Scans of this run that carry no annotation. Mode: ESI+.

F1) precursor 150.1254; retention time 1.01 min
strong (over 30%): [120.079	134.097	135.104]
medium (10 to 30%): [108.083	132.081	136.106	150.127]
weak (up to 10%): [105.054	107.071	111.112	116.937	117.072	131.928	135.127]

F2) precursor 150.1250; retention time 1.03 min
strong (over 30%): [134.095	135.103]
medium (10 to 30%): [130.035	150.127]
weak (up to 10%): [91.058	92.901	106.060	122.099	134.074	134.118	134.826	134.940]

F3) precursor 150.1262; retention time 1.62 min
strong (over 30%): [134.096	135.105]
medium (10 to 30%): [91.056	104.009	107.069	117.070	119.070	120.081	133.085	136.107	148.109	150.125]
weak (up to 10%): [134.076]

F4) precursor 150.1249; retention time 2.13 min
strong (over 30%): [107.078	134.097	135.104	136.106]
medium (10 to 30%): [92.063	104.049	111.005	117.065	120.079	133.961	134.944	143.033	150.121]
weak (up to 10%): [90.974	120.996	137.173]

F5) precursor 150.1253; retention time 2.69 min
strong (over 30%): [134.095	135.105	150.127]
medium (10 to 30%): [107.077	118.067	120.080	122.022	136.108	148.107]
weak (up to 10%): [106.060]

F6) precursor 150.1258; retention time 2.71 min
strong (over 30%): [134.095	135.104]
medium (10 to 30%): [104.017	105.052	106.062	107.074	111.072	120.078	136.109	145.023	150.127]
weak (up to 10%): [113.964	121.087	121.930]

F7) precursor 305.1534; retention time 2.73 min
strong (over 30%): [305.155]
medium (10 to 30%): [97.063	113.061	131.040	138.053	145.018	157.064	169.855	172.148	182.079	226.907	236.899	240.886	242.947	245.897	246.916	280.104	283.140	302.900]
weak (up to 10%): [138.036	186.937	197.890	227.946	260.171	262.933]

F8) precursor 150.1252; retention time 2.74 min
strong (over 30%): [134.097	135.103]
medium (10 to 30%): [120.079]
weak (up to 10%): [90.982	91.054	91.979	94.067	104.051	106.001	107.075	108.078	117.072	118.065	119.087	135.933	136.106]

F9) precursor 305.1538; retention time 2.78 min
strong (over 30%): [305.157]
weak (up to 10%): [91.094	95.085	110.067	115.936	140.982	162.924	178.903	184.918	186.948	189.044	200.030	203.107	215.033	220.913	220.937	221.090	223.887	227.889	228.909	230.885	236.902	262.161	262.927]

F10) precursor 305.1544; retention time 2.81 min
strong (over 30%): [305.158]
medium (10 to 30%): [189.048	212.139]
weak (up to 10%): [120.075	121.098	142.016	145.013	155.060	156.894	172.025	193.066	193.954	197.910	202.905	212.888	215.013	220.904	226.916	236.186	238.904	241.047	241.984	252.131	267.147	280.931	300.877]

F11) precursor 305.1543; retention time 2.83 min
strong (over 30%): [305.157]
medium (10 to 30%): [234.934]
weak (up to 10%): [111.891	137.135	141.883	154.946	155.904	157.096	173.095	191.055	192.088	204.032	216.920	221.896	226.962	232.898	262.925	266.887	270.951	283.894]

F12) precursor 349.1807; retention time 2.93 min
strong (over 30%): [349.181]
medium (10 to 30%): [101.953	130.051	145.150	158.925	176.811	187.103	212.035	215.083	221.141	231.076	234.922	237.135	303.850	329.147	333.116]
weak (up to 10%): [179.049	236.905]

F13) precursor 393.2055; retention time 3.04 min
strong (over 30%): [393.210]
medium (10 to 30%): [189.161	240.910	263.137	282.290	386.716]
weak (up to 10%): [114.102	120.080	140.918	145.020	152.034	169.086	172.956	184.951	187.139	197.882	211.106	213.050	222.896	242.926	247.210	272.821	287.200	315.972	323.255	344.058	344.919	347.184]

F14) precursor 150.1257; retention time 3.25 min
strong (over 30%): [134.097	135.104	150.127]
medium (10 to 30%): [106.066	107.073	107.088	111.001	120.081	133.094]
weak (up to 10%): [103.055	104.057	119.073	121.083	132.083	134.840	135.875	136.107	137.177]

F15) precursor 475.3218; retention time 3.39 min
strong (over 30%): [161.060	161.133	184.064	186.918	187.122	216.943	232.919	262.997	271.170	279.119	287.146	294.904	306.883	309.192	310.923	315.021	326.923	337.936	338.866	341.236	349.882	352.422	363.386	379.239	417.164	430.137	434.851	443.187]

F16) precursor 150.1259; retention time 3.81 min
strong (over 30%): [134.096	135.103]
medium (10 to 30%): [94.067	120.079	135.942	136.106	150.124]
weak (up to 10%): [95.072	101.947	104.047	107.073	118.082	122.096	130.078	135.131	138.092	148.109]

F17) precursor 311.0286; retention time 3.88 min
strong (over 30%): [161.083	173.069	188.094	189.094	213.101	276.981	278.982	294.006]
medium (10 to 30%): [120.082	128.012	134.921	168.065	173.100	183.074	184.085	187.082	198.073	229.119	237.080	241.999	251.004	253.988	254.872	269.008	270.013	279.023	279.984	292.006]

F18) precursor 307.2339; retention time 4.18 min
strong (over 30%): [307.236]
medium (10 to 30%): [298.228	298.732	305.155]
weak (up to 10%): [97.067	139.074	142.976	153.051	156.909	158.962	161.133	188.923	198.184	200.144	211.065	220.158	241.035	243.161	243.204	255.194	276.215	280.717	285.730	289.230	290.182	303.253	305.068]

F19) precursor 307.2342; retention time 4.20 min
strong (over 30%): [109.103	305.154]
medium (10 to 30%): [114.915	123.079	125.097	143.991	158.892	195.078	205.011	206.087	207.054	217.084	220.115	228.956	233.122	251.127	259.974	271.957	276.872	277.694	288.084	289.227	293.739	295.201	298.237	298.734	299.225	305.041]

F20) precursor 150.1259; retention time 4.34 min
strong (over 30%): [134.096	135.103]
medium (10 to 30%): [107.074	120.081	150.127]
weak (up to 10%): [94.067	106.064	117.069	119.076	121.084	122.087	136.103]

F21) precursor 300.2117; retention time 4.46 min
strong (over 30%): [128.073	142.086]
medium (10 to 30%): [100.078	103.952	122.097	129.076	130.071	134.044	148.893	159.119	177.973	188.090	189.074	197.916	198.908	209.058	216.920	218.959	232.961	234.114	255.209	255.756	288.852]
weak (up to 10%): [186.203	217.947	255.187]

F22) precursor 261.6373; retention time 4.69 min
strong (over 30%): [105.067	107.088	109.105	113.991	122.101	143.081	151.015	162.940	163.067	168.065	173.053	173.129	198.956	201.157	203.116	222.133	225.163	244.029	244.134	245.106	253.194	254.213	254.958]

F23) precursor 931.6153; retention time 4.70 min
strong (over 30%): [430.299	431.302	448.305	466.316	467.323]
medium (10 to 30%): [250.135	329.194	337.259	412.290	413.287	431.839	432.317	449.311	450.303	456.913	466.204	466.393	468.320	470.213	510.274	527.103	532.881	620.271	652.786	680.268	753.754	761.044	796.835]

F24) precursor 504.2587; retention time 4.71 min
strong (over 30%): [504.266]
medium (10 to 30%): [468.251]
weak (up to 10%): [94.073	102.059	114.126	136.063	140.142	167.071	182.018	233.120	239.890	249.113	274.148	281.152	285.174	291.062	293.082	305.167	324.900	337.256	391.172	420.818	436.725	438.807	453.236	462.250	486.258	502.459]

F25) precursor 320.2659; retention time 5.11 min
strong (over 30%): [121.102	278.247	320.267]
medium (10 to 30%): [107.046	107.089	107.971	109.103	125.095	128.061	130.076	134.104	135.115	136.121	138.104	138.123	148.085	162.937	166.125	170.151	183.180	187.147	201.140	252.231	260.913	261.225	279.250]
weak (up to 10%): [122.102	243.202]

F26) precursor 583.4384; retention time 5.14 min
strong (over 30%): [114.092	142.086	156.102]
medium (10 to 30%): [114.032	143.090	184.069	269.186	270.186	368.290]
weak (up to 10%): [100.113	115.098	139.074	183.083	203.112	210.144	307.221	313.920	320.271	340.854	343.243	349.079	365.194	370.285	390.845	416.197	424.845	448.064	548.195]

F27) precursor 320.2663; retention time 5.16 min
strong (over 30%): [121.100	278.246	320.267]
medium (10 to 30%): [97.070	105.070	107.088	110.094	111.081	112.113	119.118	124.109	131.086	131.125	133.106	135.119	140.130	147.116	159.115	161.128	207.051	224.200	252.245	279.252	291.021	303.239]
weak (up to 10%): [117.074	136.119	152.944]

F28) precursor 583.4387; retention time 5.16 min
strong (over 30%): [142.086	269.191]
medium (10 to 30%): [108.052	114.092	123.040	128.109	143.091	148.124	156.104	157.107	185.170	241.191	242.195	305.136	313.135	315.884	337.201	337.267	368.288	368.345	387.066	433.276	511.930	581.328]
weak (up to 10%): [176.936	183.056	341.160	369.302]

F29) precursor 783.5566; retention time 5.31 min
strong (over 30%): [783.566]
medium (10 to 30%): [164.047	239.133	299.193	304.924	306.909	330.949	359.248	374.161	441.932	491.939	501.154	515.856	535.886	543.812	562.861	638.818	638.859	647.267	651.344	730.390	767.764]
weak (up to 10%): [293.093	579.613	599.225	678.796	692.711	781.702]

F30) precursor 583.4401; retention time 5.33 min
strong (over 30%): [114.093	142.087]
medium (10 to 30%): [100.115	115.100	148.107	156.104	158.971	236.153	241.180	251.122	319.251	352.106	365.443	369.313	377.224	378.895	413.090	424.190	425.244	429.206	440.131	524.275	555.233]
weak (up to 10%): [226.952	350.871	357.192	469.041	514.023]

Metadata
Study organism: Scleractinia
MS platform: maXis
Study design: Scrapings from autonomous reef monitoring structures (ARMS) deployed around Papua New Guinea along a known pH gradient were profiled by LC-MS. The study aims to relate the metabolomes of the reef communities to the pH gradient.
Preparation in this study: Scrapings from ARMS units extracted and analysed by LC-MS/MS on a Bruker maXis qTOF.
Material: ARMS unit scrapings
Method: maXis qTOF LC-MS
Setting: coral reef with pH gradient, Papua New Guinea
Dataset: Papua New Guinea pH gradient ARMS
Tags: marine, coral, ARMS
Accession: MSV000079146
